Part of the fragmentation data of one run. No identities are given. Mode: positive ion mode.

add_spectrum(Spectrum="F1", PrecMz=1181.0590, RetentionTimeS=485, mz=[313.2737, 339.2896, 551.5023, 569.5198, 577.5176, 586.5381, 595.5303, 612.5519, 1181.0568], int=[225, 223, 721, 46, 727, 217, 148, 999, 175])

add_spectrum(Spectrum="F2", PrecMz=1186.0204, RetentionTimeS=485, mz=[591.4952, 617.5098, 1186.0143], int=[410, 999, 360])

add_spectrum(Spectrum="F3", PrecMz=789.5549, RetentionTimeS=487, mz=[184.0736, 185.0767, 195.0360], int=[999, 120, 545])

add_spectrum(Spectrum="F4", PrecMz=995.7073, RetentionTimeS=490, mz=[184.0734, 801.6812, 995.7081], int=[125, 999, 241])

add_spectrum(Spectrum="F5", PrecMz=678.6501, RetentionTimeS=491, mz=[59.0632, 262.2535, 379.2856, 381.2992, 489.3865, 580.5394, 601.5186, 602.5876, 620.5956, 661.5455, 678.6493], int=[131, 14, 50, 51, 7, 7, 36, 38, 11, 8, 999])

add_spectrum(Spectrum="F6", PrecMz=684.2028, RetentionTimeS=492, mz=[147.0660, 207.0327, 221.0843, 267.0009, 281.0510, 295.1032, 341.0178, 355.0693, 359.0278, 400.9827, 429.0890, 684.2006], int=[13, 21, 45, 19, 29, 13, 164, 123, 16, 21, 261, 999])

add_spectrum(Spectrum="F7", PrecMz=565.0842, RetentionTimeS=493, mz=[195.0361, 329.0059, 371.0541, 565.0859], int=[229, 110, 999, 115])

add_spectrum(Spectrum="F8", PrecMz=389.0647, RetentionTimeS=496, mz=[116.9681, 195.0363, 371.0545, 389.0659], int=[277, 999, 209, 65])

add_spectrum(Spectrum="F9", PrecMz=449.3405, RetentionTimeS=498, mz=[59.0637, 104.1086, 116.9699, 162.9418, 195.0385, 196.0387, 197.0376, 253.0998, 254.0826, 255.0784, 272.9701, 389.0217, 410.3265, 418.4845, 419.3141, 419.3321, 419.8396, 428.3514, 428.8396, 449.3373], int=[999, 52, 74, 65, 226, 276, 95, 81, 81, 136, 56, 67, 103, 70, 67, 192, 314, 194, 247, 886])

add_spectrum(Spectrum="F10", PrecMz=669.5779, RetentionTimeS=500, mz=[59.0618, 651.6409, 669.5755], int=[245, 37, 999])

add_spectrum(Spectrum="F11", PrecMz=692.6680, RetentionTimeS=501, mz=[59.0629, 310.3387, 616.5784, 616.6085, 634.6185, 674.6363, 692.6623], int=[115, 17, 23, 41, 59, 18, 999])

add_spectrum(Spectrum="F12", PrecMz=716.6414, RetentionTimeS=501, mz=[267.2661, 341.3058, 415.3378, 607.5685, 681.5982, 699.6180, 716.6379], int=[55, 315, 75, 91, 999, 82, 281])

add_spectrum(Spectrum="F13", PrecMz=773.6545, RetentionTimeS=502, mz=[184.0736, 264.2704, 614.6196, 632.6321, 712.5977, 755.6345, 773.6472], int=[141, 44, 179, 659, 41, 79, 999])

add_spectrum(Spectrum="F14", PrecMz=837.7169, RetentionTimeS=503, mz=[654.6150, 778.6075], int=[503, 999])

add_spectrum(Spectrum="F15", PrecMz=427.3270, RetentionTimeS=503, mz=[118.9202, 136.9362, 162.9471, 180.9607, 184.0766, 195.0322, 222.0237, 240.0359, 264.2700, 295.2030, 308.2197, 406.3337, 418.3219, 427.3284], int=[17, 15, 112, 27, 23, 21, 26, 16, 106, 17, 27, 33, 300, 999])

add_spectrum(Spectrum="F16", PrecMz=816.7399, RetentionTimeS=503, mz=[125.0006, 184.0737, 185.0768, 758.5679, 798.6929, 814.0790], int=[44, 999, 315, 68, 134, 78])

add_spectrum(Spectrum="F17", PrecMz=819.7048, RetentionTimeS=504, mz=[184.0736, 185.0776, 186.0773, 187.0808, 760.5718, 761.5896, 778.6024, 801.6530, 801.6887, 815.6899, 815.7211, 816.6950, 817.0623, 819.7062], int=[140, 52, 41, 9, 11, 156, 9, 9, 22, 19, 10, 16, 7, 999])

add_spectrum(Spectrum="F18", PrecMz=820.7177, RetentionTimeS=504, mz=[184.0746, 186.0806, 761.5934, 762.5975, 801.6853, 803.6855, 816.7246], int=[296, 75, 63, 999, 85, 79, 40])

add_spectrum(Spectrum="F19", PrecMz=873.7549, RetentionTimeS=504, mz=[184.0741, 815.6990, 873.7511], int=[151, 999, 166])

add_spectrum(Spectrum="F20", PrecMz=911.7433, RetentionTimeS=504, mz=[184.0740, 492.3671, 493.3790, 632.6350, 794.6826, 852.6838, 853.6801, 911.7488], int=[79, 57, 61, 48, 105, 83, 999, 129])

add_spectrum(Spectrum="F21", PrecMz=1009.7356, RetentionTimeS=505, mz=[184.0733, 815.6990, 1009.7274], int=[133, 999, 220])

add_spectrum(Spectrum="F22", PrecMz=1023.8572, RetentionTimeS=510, mz=[184.0729, 725.5951, 726.0969, 829.7081, 1023.8647], int=[115, 932, 73, 999, 430])

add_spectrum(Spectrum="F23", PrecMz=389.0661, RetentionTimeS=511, mz=[116.9683, 134.9784, 195.0361, 371.0544, 389.0671], int=[277, 41, 999, 202, 55])

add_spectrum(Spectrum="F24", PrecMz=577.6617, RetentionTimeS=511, mz=[195.0333, 426.4157], int=[507, 999])

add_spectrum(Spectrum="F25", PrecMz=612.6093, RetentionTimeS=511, mz=[239.2361, 264.2685, 311.3122, 313.2733, 339.2891, 577.5182, 579.5336, 595.5168, 595.5849, 612.6061], int=[46, 366, 53, 473, 606, 999, 85, 41, 53, 472])

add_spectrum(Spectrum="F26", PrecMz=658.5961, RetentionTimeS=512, mz=[59.0637, 60.0642, 62.0620, 221.2290, 239.2288, 267.2702, 283.0109, 311.0583, 341.3018, 342.3055, 369.3609, 454.3240, 459.2740, 459.2900, 579.5378, 580.5355, 581.5422, 614.5505, 623.5305, 623.5526, 623.5808, 641.5089], int=[914, 221, 174, 55, 57, 60, 41, 151, 102, 45, 106, 104, 283, 52, 204, 999, 427, 61, 61, 153, 122, 93])

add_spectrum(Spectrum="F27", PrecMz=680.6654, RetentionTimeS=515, mz=[59.0632, 264.2689, 379.2854, 381.3011, 383.3157, 407.3160, 409.3320, 435.3462, 437.3626, 463.3780, 495.2673, 519.4423, 547.4719, 551.3297, 575.5020, 603.5358, 604.6048, 607.3936, 622.6090, 663.4554, 678.4585, 680.6652], int=[144, 12, 30, 120, 113, 32, 9, 51, 15, 13, 24, 11, 42, 26, 46, 44, 40, 26, 13, 92, 12, 999])

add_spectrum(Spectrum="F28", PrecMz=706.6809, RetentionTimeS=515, mz=[59.0632, 264.2697, 409.3300, 463.3798, 489.3961, 517.4199, 519.4449, 545.4529, 621.5317, 630.6170, 689.5615, 706.6794], int=[123, 10, 34, 12, 29, 7, 7, 10, 11, 36, 9, 999])

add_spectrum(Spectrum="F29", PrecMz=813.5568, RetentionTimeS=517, mz=[184.0737, 217.0178, 619.5272, 795.6830], int=[999, 203, 346, 110])

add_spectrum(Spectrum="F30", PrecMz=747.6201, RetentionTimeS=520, mz=[59.0626, 184.0744, 262.2541, 433.3581, 612.6122, 630.6181, 648.6295, 747.6143], int=[80, 33, 128, 29, 53, 478, 181, 999])

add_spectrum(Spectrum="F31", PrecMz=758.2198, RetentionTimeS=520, mz=[147.0661, 149.0455, 184.0729, 207.0320, 221.0840, 266.9986, 281.0512, 295.1026, 299.0616, 326.9678, 341.0161, 355.0691, 359.0281, 369.1185, 415.0356, 429.0877, 475.0118, 503.1067, 755.7768, 758.2196], int=[14, 7, 74, 10, 33, 8, 136, 9, 20, 13, 73, 49, 7, 6, 50, 86, 7, 124, 6, 999])

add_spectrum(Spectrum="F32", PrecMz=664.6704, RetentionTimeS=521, mz=[59.0630, 266.2836, 278.2823, 279.2877, 280.2883, 496.2641, 606.6140, 608.3894, 628.6364, 629.5334, 629.5593, 646.6386, 647.5015, 647.5517, 664.6671], int=[137, 17, 44, 54, 24, 17, 23, 26, 32, 47, 14, 286, 17, 35, 999])

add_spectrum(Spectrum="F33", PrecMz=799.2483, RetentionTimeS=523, mz=[217.0174, 411.0461, 587.0575, 605.0750, 799.2477], int=[566, 999, 68, 305, 146])

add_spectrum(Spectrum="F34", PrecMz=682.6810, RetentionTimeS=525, mz=[59.0630, 274.1650, 408.3233, 465.4024, 493.4024, 608.3937, 609.4008, 619.5897, 619.6198, 624.6080, 624.6447, 636.6311, 637.6303, 646.5800, 664.6299, 665.4416, 665.4630, 665.4871, 680.4817, 680.5258, 682.6812], int=[183, 8, 10, 10, 21, 12, 62, 8, 23, 29, 16, 8, 12, 16, 30, 8, 24, 12, 16, 16, 999])

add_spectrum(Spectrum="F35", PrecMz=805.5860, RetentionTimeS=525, mz=[116.9670, 195.0365, 341.2999, 341.3200, 342.3105, 343.3162, 359.3211, 360.3198, 361.3286, 429.2501, 430.2550, 483.3854, 484.3851, 486.3693, 720.4300, 729.5579, 745.4521, 745.5022, 788.5381, 788.5725], int=[51, 999, 174, 53, 263, 127, 170, 183, 71, 254, 212, 79, 46, 42, 41, 41, 52, 73, 80, 117])

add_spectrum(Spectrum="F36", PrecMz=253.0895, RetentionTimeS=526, mz=[59.0628, 116.9681, 134.9784, 195.0360, 253.0895], int=[429, 702, 52, 999, 122])

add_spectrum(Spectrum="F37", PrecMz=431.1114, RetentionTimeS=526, mz=[116.9678, 195.0358, 237.0830, 431.1072], int=[154, 653, 999, 83])

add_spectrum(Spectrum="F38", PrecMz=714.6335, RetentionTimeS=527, mz=[59.0627, 129.0510, 267.2715, 341.3023, 369.3544, 395.3154, 413.3238, 441.3141, 551.5054, 596.4565, 607.5672, 679.5858, 697.6033], int=[52, 48, 189, 799, 69, 185, 669, 113, 77, 44, 720, 999, 736])

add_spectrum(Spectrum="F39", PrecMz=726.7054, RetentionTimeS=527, mz=[59.0624, 88.0789, 123.1150, 195.0332, 371.3607, 425.3253, 441.2400, 453.3501, 467.4015, 543.4946, 551.5077, 667.4817, 668.6052, 709.5988, 726.6991], int=[123, 14, 33, 10, 14, 121, 62, 47, 16, 85, 52, 38, 38, 39, 999])

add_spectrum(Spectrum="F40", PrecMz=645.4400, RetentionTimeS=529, mz=[341.3040, 342.3091, 343.3112, 344.3151, 608.5746, 609.5703, 610.5745, 628.5775, 645.4421], int=[135, 291, 376, 173, 48, 97, 817, 44, 999])

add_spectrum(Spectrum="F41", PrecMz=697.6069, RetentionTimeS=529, mz=[59.0630, 175.1464, 293.2105, 294.2160, 311.2182, 312.2200, 369.3517, 370.3545, 582.5555, 680.5613, 697.6047], int=[168, 16, 65, 35, 38, 23, 276, 387, 17, 78, 999])

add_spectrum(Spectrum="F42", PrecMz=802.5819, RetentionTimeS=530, mz=[184.0738, 267.2690, 341.3049, 359.3147, 427.2518, 483.3844, 767.5540, 785.5541, 802.5883], int=[240, 113, 525, 778, 999, 212, 53, 123, 228])

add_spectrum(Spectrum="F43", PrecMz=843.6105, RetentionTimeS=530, mz=[59.0625, 184.0733, 217.0187, 218.0225, 647.5669, 648.5630, 649.5674, 723.5411, 783.5474, 785.5978, 825.7238, 840.8899, 843.5981], int=[52, 450, 154, 52, 21, 85, 209, 62, 19, 41, 38, 18, 999])

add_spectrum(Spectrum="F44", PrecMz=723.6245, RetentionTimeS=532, mz=[323.2248, 341.2375, 379.2508, 663.5219, 706.4946], int=[721, 144, 71, 999, 73])

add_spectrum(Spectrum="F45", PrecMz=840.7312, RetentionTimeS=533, mz=[184.0728, 195.0360, 215.0072, 215.1324, 264.2597, 264.2780, 429.3822, 607.5637, 608.5604, 628.9957, 642.6002, 642.6773, 644.6574, 647.5480, 655.5698, 655.5861, 660.6617, 699.6445, 782.5638, 822.6782, 822.7123, 840.7418], int=[381, 144, 60, 101, 67, 45, 114, 491, 271, 275, 279, 70, 174, 105, 105, 158, 961, 363, 999, 118, 546, 592])

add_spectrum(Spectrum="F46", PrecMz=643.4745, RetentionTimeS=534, mz=[267.2690, 268.2721, 341.3042, 342.3080, 606.6202, 607.5646, 608.5667, 609.6048, 609.9742, 610.1848, 610.3758, 610.5616, 626.5785], int=[45, 43, 441, 424, 56, 256, 999, 68, 64, 109, 95, 61, 64])

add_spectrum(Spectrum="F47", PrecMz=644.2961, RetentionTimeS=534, mz=[341.3052, 342.3086, 343.3119, 607.5663, 608.5681, 609.5700], int=[138, 235, 125, 63, 344, 999])

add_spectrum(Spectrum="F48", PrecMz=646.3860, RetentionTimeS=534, mz=[342.3083, 343.3122, 344.3132, 609.5731, 610.5723, 611.5773], int=[65, 81, 68, 157, 211, 999])

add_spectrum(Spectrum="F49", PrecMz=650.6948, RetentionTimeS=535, mz=[252.2680, 264.2683, 282.2788, 602.6213, 614.6216, 632.6313], int=[67, 599, 112, 49, 169, 999])

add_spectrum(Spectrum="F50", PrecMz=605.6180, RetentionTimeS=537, mz=[59.0619, 195.0310, 217.0164, 218.0246, 264.2658, 265.2739, 267.2614, 279.1065, 335.1762, 411.0195, 411.0459, 411.2598, 412.0521, 570.3048, 588.3370, 588.5116, 588.6091, 603.5964], int=[54, 154, 999, 82, 376, 229, 99, 76, 147, 61, 601, 61, 234, 72, 49, 97, 73, 49])

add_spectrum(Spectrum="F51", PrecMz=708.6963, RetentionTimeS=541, mz=[59.0631, 263.2368, 264.2687, 409.3294, 411.3451, 435.3470, 437.3636, 463.3785, 491.4115, 519.4424, 547.4689, 575.5023, 603.5333, 632.6334, 650.6415, 691.5849, 708.6942], int=[139, 10, 13, 155, 236, 157, 22, 24, 15, 12, 21, 124, 62, 51, 14, 12, 999])

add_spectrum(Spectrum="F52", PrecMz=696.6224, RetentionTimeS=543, mz=[293.2107, 311.2225, 339.2881, 369.3515, 397.3320, 411.3486, 437.3582, 451.3748, 465.3988, 479.4029, 493.4217, 507.4361, 509.4512, 521.4556, 535.4656, 549.4864, 563.4991, 579.5407, 581.5416, 633.6332, 661.5808, 679.5513], int=[104, 148, 86, 999, 421, 67, 168, 148, 65, 128, 112, 144, 54, 104, 144, 58, 141, 97, 874, 59, 60, 69])

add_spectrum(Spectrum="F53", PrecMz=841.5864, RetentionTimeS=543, mz=[217.0184, 647.5559, 841.5837], int=[520, 999, 736])

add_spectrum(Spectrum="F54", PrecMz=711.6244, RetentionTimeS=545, mz=[59.0632, 635.6462, 653.6585, 711.6208], int=[315, 24, 25, 999])

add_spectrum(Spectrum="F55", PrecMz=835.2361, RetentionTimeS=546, mz=[195.0351, 221.0836, 281.0503, 282.0550, 283.0469, 355.0721, 356.0713, 357.0659, 358.0666, 371.0502, 389.0624, 417.0361, 430.0865, 506.0973, 565.0726, 565.0926, 589.4885, 652.6130, 715.4685, 775.5479, 776.5884, 835.2363], int=[38, 22, 22, 23, 22, 60, 75, 60, 37, 65, 16, 17, 20, 21, 16, 31, 17, 27, 34, 23, 52, 999])

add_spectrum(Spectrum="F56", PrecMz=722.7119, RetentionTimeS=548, mz=[59.0633, 264.2667, 278.2853, 423.3456, 425.3641, 437.3589, 451.3773, 463.3821, 477.3935, 491.4038, 533.4565, 547.4677, 561.4870, 581.5469, 607.5691, 646.6464, 646.6858, 664.6482, 704.6754, 705.4707, 705.5074, 722.7117], int=[117, 7, 7, 12, 41, 10, 7, 17, 8, 6, 8, 7, 13, 8, 8, 36, 6, 6, 10, 6, 11, 999])

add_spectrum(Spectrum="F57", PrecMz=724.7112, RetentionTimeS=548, mz=[59.0631, 60.0643, 83.0881, 100.1130, 323.2251, 324.2313, 342.2393, 380.2528, 425.3746, 426.3568, 427.3734, 648.6619, 663.5192, 664.5255, 707.4744, 722.3947], int=[266, 41, 74, 999, 253, 180, 89, 70, 49, 57, 61, 83, 85, 734, 71, 74])

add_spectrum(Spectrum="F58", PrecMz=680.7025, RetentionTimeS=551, mz=[59.0637, 367.3356, 369.3530, 383.3301, 439.1992, 495.2718, 551.3277, 607.3887, 621.0232, 645.5427, 645.5690, 645.5941, 662.6567, 662.6774, 663.4546, 674.6552, 680.7049], int=[108, 38, 159, 16, 28, 92, 148, 157, 41, 34, 50, 18, 42, 44, 390, 18, 999])

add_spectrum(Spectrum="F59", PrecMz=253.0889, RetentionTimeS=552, mz=[59.0634, 116.9686, 134.9791, 195.0363, 253.0894], int=[425, 670, 59, 999, 134])

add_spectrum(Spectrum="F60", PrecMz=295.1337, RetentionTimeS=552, mz=[116.9686, 134.9779, 195.0359, 237.0839], int=[477, 72, 883, 999])

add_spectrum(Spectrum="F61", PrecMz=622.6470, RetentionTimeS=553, mz=[254.2834, 264.2660, 268.2981, 286.3122, 311.2952, 340.3590, 354.3768, 371.0561, 429.1168, 604.5886, 604.6394, 605.5905, 605.6290, 620.6667, 622.6443], int=[17, 13, 140, 40, 16, 12, 41, 64, 22, 10, 221, 18, 18, 9, 999])

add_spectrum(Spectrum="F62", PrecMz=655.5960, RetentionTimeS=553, mz=[59.0625, 59.0851, 195.0305, 369.3333, 369.3550, 370.3457, 383.3426, 637.6317, 637.6656, 638.3126, 655.5920], int=[199, 12, 28, 19, 19, 48, 20, 51, 102, 89, 999])

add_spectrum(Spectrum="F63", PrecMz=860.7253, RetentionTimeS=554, mz=[184.0733, 195.0390, 397.3830, 549.4941, 561.4587, 563.4630, 573.4811, 575.5045, 587.4641, 589.4695, 601.5190, 603.5062, 603.5286, 615.4899, 615.5139, 621.4984, 696.5787, 756.5984, 798.5551, 802.6831, 843.7045, 860.7236], int=[22, 50, 107, 20, 69, 110, 19, 62, 78, 39, 37, 22, 31, 27, 26, 30, 42, 36, 26, 24, 182, 999])

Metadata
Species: Homo sapiens
Material: fasted plasma
Method: positive mode QTOF
Clinical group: bipolar disorder (type I)
Title: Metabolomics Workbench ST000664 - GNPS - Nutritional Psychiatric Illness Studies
